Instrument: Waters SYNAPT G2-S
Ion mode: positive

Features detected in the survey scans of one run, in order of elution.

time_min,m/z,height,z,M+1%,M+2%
3.80,178.086,5.8e2,-,-,-
3.80,123.117,5.5e2,-,-,-
3.82,134.096,1.4e3,1,11,-
3.82,172.108,7.9e2,-,-,-
3.82,138.103,6.7e2,-,-,-
3.82,155.117,6.3e2,-,-,-
3.82,223.143,4.4e2,-,-,-
3.83,175.123,9.1e2,-,-,-
3.83,143.118,6.5e2,-,-,-
3.85,171.149,1.1e3,-,-,-
3.85,100.075,4.6e2,-,-,-
3.88,120.102,1.3e3,-,-,-
3.88,225.123,5.4e2,-,-,-
3.90,209.128,2.4e3,-,-,-
3.90,170.064,1.1e3,-,-,-
3.90,325.052,9.9e2,1,19,-
3.90,180.102,7.9e2,-,-,-
3.90,102.091,6.8e2,-,-,-
3.92,145.134,1.7e3,-,-,-
3.94,274.118,2.0e3,1,19,-
3.94,152.070,9.4e2,1,9,-
3.94,230.129,7.9e2,-,-,-
3.94,110.060,7.1e2,-,-,-
3.94,280.166,5.4e2,-,-,-
3.94,108.044,4.3e2,-,-,-
3.95,239.139,1.8e3,-,-,-
3.97,407.093,4.4e2,-,-,-
3.99,218.139,1.7e3,1,12,-
3.99,222.099,5.7e2,-,-,-
3.99,304.076,4.6e2,-,-,-
4.00,332.134,1.9e3,-,-,-
4.00,773.075,1.5e3,-,-,-
4.00,414.000,9.7e2,-,-,-
4.00,168.149,9.1e2,-,-,-
4.00,398.031,6.0e2,-,-,-
4.02,220.144,1.1e3,-,-,-
4.02,284.331,8.0e2,-,-,-
4.04,114.091,1.8e3,1,9,-
4.04,163.969,9.2e2,-,-,-
4.04,287.160,6.3e2,-,-,-
4.07,254.161,2.4e3,-,-,-
4.07,346.222,2.3e3,1,20,-
4.07,124.112,6.3e2,-,-,-
4.08,279.133,9.3e2,-,-,-
4.08,751.096,7.7e2,-,-,-
4.10,212.103,1.2e3,1,11,-
4.10,150.057,8.6e2,-,-,-
4.10,120.044,6.0e2,-,-,-
4.10,209.117,5.0e2,-,-,-
4.12,148.097,2.3e3,1,11,5
4.12,260.149,1.9e3,1,17,-
4.12,133.032,1.1e3,-,-,-
4.12,288.984,7.4e2,-,-,-
4.12,130.086,6.3e2,-,-,-
4.12,183.113,5.4e2,-,-,-
4.12,257.081,5.4e2,-,-,-
4.12,124.087,4.8e2,-,-,-
4.14,160.038,7.9e2,-,-,-
4.14,305.186,7.3e2,-,-,-
4.14,228.171,7.0e2,-,-,-
4.14,241.154,5.7e2,-,-,-
4.14,236.023,4.9e2,-,-,-
4.14,138.350,4.7e2,-,-,-
4.14,180.051,4.4e2,-,-,-
4.15,133.076,1.9e3,-,-,-
4.15,239.139,1.6e3,-,-,-
4.15,262.165,9.9e2,-,-,-
4.15,255.064,7.1e2,-,-,-
4.15,136.039,7.1e2,-,-,-
4.15,437.103,6.3e2,-,-,-
4.15,138.324,5.2e2,-,-,-
4.15,514.533,5.0e2,-,-,-
4.17,220.118,1.4e3,-,-,-
4.17,431.096,9.9e2,1,25,-
4.17,319.201,6.9e2,-,-,-
4.17,202.107,6.5e2,-,-,-
4.17,789.049,5.6e2,1,29,-
4.17,206.102,5.3e2,-,-,-
4.17,145.049,5.2e2,-,-,-
4.17,132.066,5.0e2,-,-,-
4.17,227.139,4.7e2,-,-,-
4.17,177.102,4.7e2,-,-,-
4.17,275.101,4.4e2,-,-,-
4.17,307.201,4.3e2,-,-,-
4.19,361.366,1.1e3,1,22,-
4.19,539.019,8.9e2,-,-,-
4.19,100.076,5.2e2,-,-,-
4.19,184.097,5.2e2,-,-,-
4.20,126.102,2.2e3,-,-,-
4.20,341.026,1.9e3,1,14,-
4.20,225.124,8.2e2,-,-,-
4.20,181.061,6.4e2,-,-,-
4.20,144.048,5.4e2,-,-,-
4.22,444.162,9.5e2,-,-,-
4.22,308.922,9.3e2,-,-,-
4.22,427.135,8.4e2,-,-,-
4.22,541.954,4.7e2,-,-,-
4.22,288.014,4.6e2,-,-,-
4.24,198.053,2.4e3,1,11,10
4.24,560.857,2.0e3,-,-,-
4.24,388.940,1.6e3,-,-,-
4.24,462.881,1.5e3,-,-,-
4.24,780.847,1.2e3,1,18,71
4.24,179.982,1.2e3,-,-,-
4.24,392.906,1.1e3,-,-,-
4.24,296.029,1.1e3,-,-,-
4.24,562.857,9.7e2,-,-,-
4.24,227.968,6.8e2,-,-,-
4.24,212.068,6.2e2,-,-,-
4.24,464.878,5.8e2,-,-,-
4.24,237.987,5.2e2,-,-,-
4.26,267.110,2.4e3,1,13,6
4.26,176.875,2.3e3,-,-,-
4.26,658.834,1.9e3,-,-,-
4.26,421.923,1.2e3,-,-,-
4.26,323.946,1.2e3,-,-,-
4.26,660.831,1.1e3,-,-,-
4.26,669.865,9.5e2,-,-,-
4.26,307.045,9.1e2,-,-,-
4.26,250.983,7.3e2,-,-,-
4.26,760.805,6.6e2,-,-,-
4.26,202.933,6.4e2,-,-,-
4.26,610.849,4.9e2,-,-,-
4.26,734.863,4.7e2,-,-,-
4.26,519.899,4.6e2,-,-,-
4.27,715.854,2.5e3,-,-,-
4.27,617.877,1.5e3,-,-,-
4.27,717.852,1.3e3,-,-,-
4.27,571.888,8.2e2,-,-,-
4.27,619.875,8.0e2,-,-,-
4.27,375.935,7.1e2,-,-,-
4.27,482.118,6.0e2,-,-,-
4.27,671.864,6.0e2,-,-,-
4.27,594.833,5.8e2,-,-,-
4.27,668.759,5.5e2,-,-,-
4.27,770.888,5.1e2,-,-,-
4.27,316.920,4.9e2,-,-,-
4.27,573.886,4.4e2,-,-,-
4.29,791.791,1.8e3,-,-,-
4.29,666.759,8.1e2,-,-,-
4.29,568.781,5.9e2,-,-,-
4.29,178.874,5.5e2,-,-,-
4.34,451.112,6.7e2,-,-,-
4.34,470.806,4.9e2,-,-,-
4.35,265.111,2.3e3,-,-,-
4.35,499.856,4.7e2,-,-,-
4.39,729.799,6.6e2,-,-,-
4.39,512.873,6.1e2,-,-,-
4.39,642.821,5.4e2,-,-,-
4.44,631.824,2.4e3,-,-,-
4.46,528.814,4.5e2,-,-,-
4.47,137.943,2.4e3,-,-,-
4.49,238.913,2.0e3,-,-,-
4.49,730.796,6.2e2,-,-,-
4.52,597.835,1.2e3,-,-,-
4.52,496.865,1.0e3,-,-,-
4.52,695.880,9.9e2,-,-,-
4.52,669.862,8.4e2,-,-,-
4.52,793.792,5.3e2,-,-,-
4.54,198.052,2.5e3,1,10,-
4.54,176.875,2.3e3,-,-,-
4.54,660.831,1.7e3,-,-,-
4.54,401.951,8.6e2,-,-,-
4.54,597.904,8.2e2,-,-,-
4.54,375.937,7.5e2,-,-,-
4.54,398.888,7.1e2,-,-,-
4.54,293.029,5.6e2,-,-,-
4.54,697.882,5.3e2,-,-,-
4.54,277.959,4.5e2,-,-,-
4.56,462.879,2.4e3,-,-,-
4.56,179.982,1.7e3,-,-,-
4.56,562.853,1.6e3,-,-,-
4.56,378.982,1.5e3,-,-,-
4.56,723.827,1.4e3,-,-,-
4.56,823.801,1.3e3,-,-,-
4.56,464.878,1.0e3,-,-,-
4.56,303.974,9.1e2,-,-,-
4.56,160.097,7.1e2,-,-,-
4.56,225.123,5.8e2,-,-,-
4.56,205.929,4.9e2,-,-,-
4.56,465.091,4.3e2,-,-,-
4.58,286.121,2.1e3,1,15,-
4.58,625.849,2.1e3,-,-,-
4.58,368.967,1.5e3,-,-,-
4.58,627.848,1.3e3,-,-,-
4.58,368.899,9.6e2,-,-,-
4.58,338.933,7.1e2,-,-,-
4.58,788.818,5.8e2,-,-,-
4.58,694.912,5.8e2,-,-,-
4.58,207.995,5.2e2,-,-,-
4.58,216.977,4.6e2,-,-,-
4.58,370.965,4.4e2,-,-,-
4.60,264.998,1.4e3,-,-,-
4.60,267.110,1.4e3,-,-,-
4.60,250.035,7.8e2,-,-,-
4.60,817.852,5.3e2,-,-,-
4.60,531.938,4.9e2,-,-,-
4.60,279.110,4.6e2,-,-,-
4.62,692.841,2.3e3,1,17,23
4.62,304.299,2.0e3,1,24,-
